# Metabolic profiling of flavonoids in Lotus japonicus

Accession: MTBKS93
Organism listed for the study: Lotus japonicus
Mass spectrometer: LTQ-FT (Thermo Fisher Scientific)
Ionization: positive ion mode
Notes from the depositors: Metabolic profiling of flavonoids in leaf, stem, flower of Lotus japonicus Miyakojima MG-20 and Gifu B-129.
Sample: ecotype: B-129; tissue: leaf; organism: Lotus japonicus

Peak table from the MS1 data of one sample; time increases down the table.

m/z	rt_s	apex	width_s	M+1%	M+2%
551.8553	2052	1.6e4	52	-	-
720.3652	2052	1.0e4	18	-	-
958.2228	2052	9.2e3	23	-	-
203.0951	2052	5.7e3	34	-	-
793.5875	2054	1.4e4	21	-	-
1147.7592	2054	1.4e4	53	-	-
957.9708	2054	1.3e4	13	-	-
266.2299	2054	1.3e4	23	-	-
593.1868	2054	1.2e4	16	-	-
925.2104	2054	1.0e4	21	-	-
229.1410	2054	6.3e3	18	-	-
551.8449	2054	5.3e3	13	-	-
766.9797	2057	2.7e4	15	-	-
740.1698	2057	2.4e4	18	-	-
871.2872	2057	2.3e4	13	-	-
885.3992	2057	1.3e4	16	-	-
224.1856	2057	1.3e4	25	-	-
1102.6319	2057	5.9e3	31	-	-
281.1729	2057	5.7e3	85	-	-
1123.5231	2057	5.2e3	39	-	-
281.1672	2057	4.5e3	26	-	-
766.5786	2059	3.1e4	23	-	-
670.2712	2059	2.1e4	14	-	-
767.1793	2059	1.5e4	23	-	-
575.1763	2059	1.2e4	17	-	-
1124.7870	2059	7.5e3	46	-	-
374.9016	2059	5.6e3	17	-	-
766.7788	2062	1.8e4	36	-	-
570.3254	2062	1.7e4	42	-	-
739.2577	2062	1.7e4	19	-	-
845.2163	2062	1.6e4	14	-	-
719.9638	2062	1.5e4	23	-	-
449.1079	2062	1.2e4	14	-	-
1146.7541	2065	1.5e4	67	-	-
615.1689	2065	1.4e4	23	-	-
605.1869	2065	1.3e4	22	-	-
375.2256	2065	5.1e3	48	-	-
810.3768	2065	4.9e3	21	-	-
378.0301	2068	1.9e4	21	-	-
713.7615	2068	1.3e4	27	-	-
267.2359	2068	1.1e4	20	-	-
229.1407	2068	5.4e3	19	-	-
670.2347	2068	4.7e3	19	-	-
640.2242	2070	2.5e4	22	-	-
645.1796	2070	1.2e4	19	-	-
763.2065	2074	1.6e4	18	-	-
370.6128	2074	1.5e4	13	-	-
411.1402	2074	1.4e4	13	-	-
570.8275	2074	1.0e4	51	-	-
247.1282	2074	7.8e3	24	-	-
713.5606	2074	7.8e3	30	-	-
224.7350	2074	5.0e3	30	-	-
477.2334	2078	2.8e4	16	-	-
494.2518	2078	2.8e4	13	-	-
708.8649	2078	1.9e4	19	-	-
294.2639	2078	1.8e4	30	-	-
247.1301	2078	1.2e4	18	-	-
249.6081	2078	1.0e4	12	-	-
229.6124	2078	1.0e4	12	-	-
203.0952	2078	6.6e3	38	-	-
249.6048	2078	4.1e3	15	-	-
955.2164	2078	4.0e3	12	-	-
659.0465	2081	3.0e4	21	107	-
811.1403	2081	2.2e4	31	-	-
822.5995	2081	2.0e4	31	-	-
989.0676	2081	1.7e4	12	-	-
988.0662	2081	1.5e4	21	-	-
466.6342	2081	1.1e4	13	-	-
250.2095	2081	8.6e3	80	-	-
305.1431	2081	7.7e3	35	-	-
282.5782	2084	2.8e4	16	37	-
795.7904	2084	2.2e4	62	-	-
1173.4321	2084	1.2e4	13	-	-
587.1254	2084	6.0e3	19	-	-
270.1362	2084	3.8e3	20	-	-
867.4318	2086	2.8e4	20	-	-
1011.8370	2086	2.1e4	11	-	-
822.1982	2086	2.0e4	63	-	-
945.8282	2086	1.8e4	16	78	-
810.8541	2086	1.7e4	19	-	-
550.8415	2086	1.6e4	200	27	-
282.5757	2086	1.4e4	13	-	-
224.1857	2086	1.2e4	50	-	-
945.9969	2086	1.2e4	34	122	-
280.9195	2086	1.1e4	231	-	-
994.7374	2086	9.5e3	17	-	-
270.1399	2086	5.2e3	43	-	-
270.3081	2086	4.7e3	37	-	-
795.9911	2089	2.5e4	19	-	-
1011.0008	2089	2.5e4	13	207	-
709.8742	2089	2.3e4	16	-	-
811.2841	2089	2.1e4	34	-	-
1213.6005	2089	2.0e4	11	-	-
927.8753	2089	1.8e4	26	-	-
795.5893	2089	1.7e4	37	-	-
796.3918	2089	1.6e4	20	-	-
867.5755	2089	1.6e4	11	-	-
674.8933	2089	1.4e4	20	-	-
835.1888	2089	1.3e4	23	-	-
1192.5535	2089	1.2e4	17	-	-
446.1661	2089	1.1e4	15	-	-
1010.8329	2089	1.0e4	13	-	-
687.3585	2089	7.9e3	23	-	-
270.1416	2089	4.2e3	32	-	-
674.3363	2091	2.3e4	23	140	-
903.2559	2091	2.2e4	18	-	-
294.2639	2091	1.6e4	57	-	-
821.4062	2091	1.6e4	65	-	-
405.4592	2091	1.5e4	166	-	-
1192.6952	2091	1.2e4	21	-	-
1043.4854	2091	1.1e4	20	70	-
272.1912	2091	7.6e3	23	-	-
769.5826	2094	2.5e4	27	-	-
835.0911	2094	1.9e4	12	-	-
961.7275	2094	1.9e4	31	-	-
918.1838	2094	1.8e4	16	-	-
1213.4009	2094	1.7e4	21	-	-
896.1752	2094	1.6e4	16	-	-
946.1623	2094	1.5e4	21	-	-
1192.4087	2094	1.1e4	23	-	-
448.1014	2094	1.1e4	12	-	-
769.1819	2094	8.9e3	23	-	-
308.0009	2094	7.9e3	29	-	-
769.3821	2097	2.4e4	37	-	-
769.7835	2097	2.1e4	20	-	-
812.4202	2097	1.4e4	88	-	-
681.2781	2097	1.3e4	20	-	-
994.4855	2097	1.3e4	21	-	-
1043.7356	2097	1.2e4	30	-	-
866.8337	2097	7.8e3	23	-	-
375.2318	2097	6.3e3	78	-	-
367.5644	2097	6.0e3	136	-	-
375.2346	2097	5.8e3	25	-	-
559.8725	2097	5.2e3	29	-	-
563.3362	2097	4.8e3	18	-	-
589.2476	2101	1.9e4	15	-	-
611.1615	2101	1.7e4	18	-	-
751.2664	2101	1.5e4	19	-	-
791.2596	2101	1.5e4	15	-	-
811.5698	2101	1.2e4	22	-	-
376.0297	2101	5.8e3	23	-	-
1120.6867	2101	5.6e3	98	-	-
584.2924	2105	3.1e4	15	-	-
561.2161	2105	2.6e4	19	-	-
1043.6084	2105	1.7e4	27	-	-
911.2831	2105	1.5e4	15	-	-
433.1132	2108	2.6e4	26	-	-
370.6090	2108	1.3e4	18	-	-
818.4144	2112	1.3e4	25	-	-
763.5803	2112	1.1e4	61	-	-
763.1862	2112	1.0e4	22	-	-
281.1701	2112	9.0e3	58	-	-
314.1221	2116	1.8e4	18	-	-
763.7805	2116	1.6e4	30	-	-
563.3438	2116	7.9e3	98	-	-
306.0786	2116	7.4e3	15	-	-
1123.7822	2116	5.6e3	53	-	-
765.2244	2119	3.1e4	15	-	-
943.1966	2119	2.9e4	26	-	-
800.2621	2119	2.9e4	18	-	-
1129.3413	2119	2.2e4	36	55	-
905.3706	2119	1.2e4	18	-	-
1125.6107	2119	6.5e3	85	-	-
464.1081	2119	6.5e3	19	-	-
203.0949	2119	6.3e3	56	-	-
637.1374	2119	5.8e3	26	-	-
646.0988	2123	3.0e4	26	-	-
760.2061	2123	2.9e4	18	-	-
631.1343	2123	2.6e4	34	-	-
612.1479	2123	2.0e4	22	62	-
711.2240	2123	1.6e4	15	-	-
615.1558	2123	1.3e4	30	-	-
306.0811	2123	1.3e4	18	-	-
272.1912	2123	7.2e3	64	-	-
378.0264	2123	5.4e3	63	-	-
1396.0786	2127	2.0e4	30	-	-
207.1591	2127	1.1e4	86	-	-
405.7107	2127	7.2e3	90	-	-
609.2588	2127	6.6e3	57	-	-
307.5853	2127	5.9e3	15	-	-
810.8780	2127	5.4e3	45	-	-
1164.4028	2130	1.9e4	45	-	-
374.8917	2130	1.6e4	186	-	-
391.2845	2130	1.0e4	208	-	-
1163.8516	2130	7.4e3	27	-	-
1395.8800	2134	2.0e4	23	-	-
1396.2803	2134	1.5e4	30	-	-
224.1858	2134	1.3e4	68	-	-
1101.7549	2134	5.7e3	53	-	-
375.2258	2134	5.3e3	68	-	-
1124.7869	2134	4.9e3	37	-	-
1140.6143	2134	4.3e3	34	-	-
997.6306	2138	2.5e4	45	-	-
378.0306	2138	2.5e4	78	-	-
405.4595	2138	1.6e4	102	-	-
320.1114	2138	9.3e3	19	-	-
281.1709	2138	7.2e3	71	-	-
260.1129	2138	6.5e3	56	-	-
270.1372	2138	4.7e3	42	-	-
235.1805	2142	3.0e4	34	-	-
